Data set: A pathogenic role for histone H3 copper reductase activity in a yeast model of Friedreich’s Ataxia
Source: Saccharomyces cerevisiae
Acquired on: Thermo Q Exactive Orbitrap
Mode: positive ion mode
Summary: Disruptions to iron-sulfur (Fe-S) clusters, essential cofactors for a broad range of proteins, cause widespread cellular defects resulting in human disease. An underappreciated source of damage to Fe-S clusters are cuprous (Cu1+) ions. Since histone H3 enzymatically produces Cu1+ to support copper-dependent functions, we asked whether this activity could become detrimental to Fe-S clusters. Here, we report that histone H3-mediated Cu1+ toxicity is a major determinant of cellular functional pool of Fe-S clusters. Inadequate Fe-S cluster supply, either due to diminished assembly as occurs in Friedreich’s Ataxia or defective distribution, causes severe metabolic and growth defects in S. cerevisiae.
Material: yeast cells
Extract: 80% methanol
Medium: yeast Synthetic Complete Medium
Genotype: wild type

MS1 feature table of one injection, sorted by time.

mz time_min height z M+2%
174.0220 2.29 8.5e4 - -
314.1462 2.29 5.9e4 - -
239.0958 2.29 5.5e4 - -
175.0864 2.34 8.5e5 - -
162.0795 2.34 3.4e5 - -
162.0717 2.34 1.8e5 - -
537.3113 2.34 1.1e5 - -
162.0468 2.34 1.1e5 - -
162.0749 2.34 9.8e4 - -
124.0870 2.34 9.5e4 - -
100.0761 2.34 9.4e4 - -
291.1424 2.34 9.1e4 - -
118.0864 2.39 6.3e5 - -
162.0358 2.39 4.7e5 - -
208.1543 2.39 9.0e4 - -
304.2993 2.44 4.8e5 1 -
339.1037 2.44 2.1e5 - -
162.0489 2.44 1.9e5 - -
359.1294 2.44 1.1e5 - -
402.3572 2.44 9.6e4 - -
187.0536 2.44 7.6e4 - -
149.0232 2.44 7.4e4 - -
201.1233 2.44 6.9e4 - -
157.0351 2.49 1.2e6 - -
131.0161 2.49 1.0e6 - -
148.0963 2.49 7.5e5 - -
212.1217 2.49 8.6e4 - -
159.0309 2.49 8.6e4 - -
80.0211 2.49 8.5e4 - -
146.0601 2.54 2.6e5 - -
246.2425 2.54 1.3e5 - -
487.1962 2.54 1.1e5 - -
406.2541 2.54 1.1e5 - -
259.0921 2.54 1.0e5 - -
419.3292 2.54 8.6e4 - -
79.0403 2.54 7.4e4 - -
505.3379 2.54 6.3e4 - -
90.0554 2.59 1.1e6 - -
148.0670 2.59 3.7e5 - -
174.0760 2.59 2.8e5 - -
148.0541 2.59 2.4e5 - -
312.1536 2.59 1.5e5 - -
409.3143 2.59 1.0e5 3 -
168.0896 2.59 1.0e5 - -
199.0534 2.59 9.2e4 - -
96.0481 2.59 7.2e4 - -
171.0890 2.59 6.4e4 - -
148.0237 2.64 5.8e5 - -
263.0957 2.64 3.9e5 - -
279.1543 2.64 3.8e5 - -
148.0341 2.64 3.3e5 - -
120.0479 2.64 1.6e5 - -
409.9851 2.64 9.2e4 - -
190.0498 2.64 9.1e4 - -
235.1186 2.64 8.2e4 - -
276.1954 2.64 6.6e4 - -
120.0656 2.69 1.2e6 - -
148.0185 2.69 4.6e5 - -
105.0372 2.69 4.0e5 - -
309.1651 2.69 2.1e5 - -
234.0982 2.69 1.9e5 - -
253.1907 2.69 1.2e5 - -
418.6574 2.69 8.4e4 3 -
166.1103 2.69 7.8e4 - -
193.1082 2.74 1.2e6 1 -
190.0980 2.74 7.5e5 - -
149.0819 2.74 6.9e5 - -
147.9934 2.74 5.0e5 - -
241.2032 2.74 3.9e5 2 -
162.0017 2.74 2.8e5 - -
162.0439 2.74 1.5e5 - -
102.0553 2.74 1.5e5 - -
163.0422 2.74 1.4e5 - -
97.0400 2.74 1.2e5 - -
337.3204 2.74 1.2e5 - -
197.1032 2.74 1.1e5 - -
505.4038 2.74 8.8e4 - -
301.1946 2.74 8.0e4 - -
144.0655 2.78 1.5e6 1 -
102.0917 2.78 6.0e5 - -
190.0765 2.78 5.4e5 - -
162.1125 2.78 4.2e5 - -
148.0504 2.78 4.1e5 - -
291.1909 2.78 2.6e5 - -
148.0312 2.78 2.6e5 - -
110.0715 2.78 2.0e5 - -
189.0693 2.78 1.7e5 - -
170.0960 2.78 1.2e5 - -
328.1514 2.78 1.1e5 - -
130.0321 2.78 7.4e4 - -
156.1016 2.78 6.7e4 - -
149.0710 2.78 6.7e4 - -
474.2267 2.78 6.6e4 - -
205.0742 2.78 6.0e4 - -
148.0964 2.83 1.3e6 - -
147.0764 2.83 1.3e6 - -
149.0421 2.83 1.1e6 - -
148.0360 2.83 9.6e5 - -
148.0215 2.83 8.2e5 - -
148.0904 2.83 6.7e5 - -
281.1492 2.83 6.4e5 1 -
162.0340 2.83 5.0e5 - -
392.2385 2.83 4.7e5 1 -
202.1800 2.83 4.3e5 - -
250.0930 2.83 3.0e5 - -
188.0918 2.83 2.2e5 - -
148.0268 2.83 2.2e5 - -
163.0551 2.83 2.1e5 - -
85.0111 2.83 1.7e5 - -
252.1225 2.83 1.7e5 - -
304.1859 2.83 1.6e5 - -
285.1280 2.83 1.5e5 - -
330.3130 2.83 1.5e5 - -
162.0748 2.83 1.4e5 - -
354.1560 2.83 1.3e5 - -
336.1759 2.83 1.2e5 - -
123.0782 2.83 1.2e5 - -
426.2254 2.83 9.8e4 - -
299.1167 2.83 8.0e4 - -
283.1743 2.83 7.7e4 - -
314.1036 2.83 7.2e4 - -
344.1632 2.83 7.1e4 - -
130.0499 2.83 7.0e4 - -
105.0742 2.83 7.0e4 - -
196.1077 2.83 5.9e4 - -
374.1485 2.83 5.4e4 - -
131.0161 2.88 1.4e6 1 5
394.1636 2.88 5.4e5 1 -
102.0375 2.88 5.4e5 - -
88.0761 2.88 4.0e5 - -
204.1227 2.88 3.9e5 - -
299.0804 2.88 2.8e5 - -
283.1383 2.88 1.7e5 - -
368.1599 2.88 1.4e5 - -
266.1230 2.88 1.3e5 - -
452.2382 2.88 1.3e5 - -
383.2281 2.88 1.2e5 - -
457.2172 2.88 7.2e4 - -
147.9955 2.93 6.6e5 - -
163.0577 2.93 6.6e5 - -
116.0530 2.93 6.1e5 - -
162.0042 2.93 4.3e5 - -
70.0651 2.93 3.5e5 - -
162.0673 2.93 2.6e5 - -
463.2653 2.93 2.5e5 - -
148.0522 2.93 2.4e5 - -
413.2387 2.93 2.3e5 - -
214.1185 2.93 2.1e5 - -
162.0692 2.93 1.7e5 - -
323.1266 2.93 1.2e5 - -
84.0449 2.93 1.2e5 - -
343.0986 2.93 1.0e5 - -
417.2334 2.93 6.7e4 - -
148.0474 2.98 8.1e5 - -
148.0238 2.98 8.0e5 - -
162.0509 2.98 5.9e5 - -
162.0639 2.98 4.4e5 - -
190.1439 2.98 4.0e5 - -
422.2490 2.98 3.9e5 - -
334.1966 2.98 3.7e5 - -
276.1338 2.98 3.6e5 1 -
162.0851 2.98 3.4e5 - -
190.0688 2.98 2.8e5 - -
301.2229 2.98 2.4e5 - -
154.0862 2.98 2.3e5 - -
178.0333 2.98 2.2e5 - -
229.1179 2.98 2.1e5 - -
329.1272 2.98 2.0e5 - -
190.1212 2.98 1.8e5 - -
279.1004 2.98 1.7e5 - -
511.2501 2.98 1.5e5 - -
454.2652 2.98 1.5e5 - -
106.0865 2.98 1.4e5 - -
167.0734 2.98 9.9e4 - -
357.1141 2.98 9.1e4 - -
211.1438 2.98 7.9e4 - -
514.2325 2.98 6.2e4 - -
277.1754 3.03 1.4e6 - -
232.1367 3.03 9.2e5 2 -
160.0967 3.03 8.0e5 - -
253.1179 3.03 5.9e5 1 -
152.0704 3.03 4.9e5 - -
357.1584 3.03 4.3e5 1 -
153.0656 3.03 3.8e5 - -
230.1516 3.03 1.9e5 - -
231.1605 3.03 1.9e5 - -
255.1311 3.03 1.5e5 - -
235.0743 3.03 1.3e5 - -
154.0498 3.03 9.8e4 - -
320.1268 3.03 8.8e4 - -
100.0218 3.03 8.5e4 - -
168.1017 3.03 8.1e4 - -
81.0453 3.03 7.4e4 - -
418.2540 3.07 1.2e6 1 -
286.1030 3.07 8.0e5 1 -
139.0501 3.07 6.4e5 - -
190.0714 3.07 5.3e5 - -
181.0526 3.07 3.7e5 - -
154.0609 3.07 3.6e5 - -
229.1928 3.07 1.3e5 - -
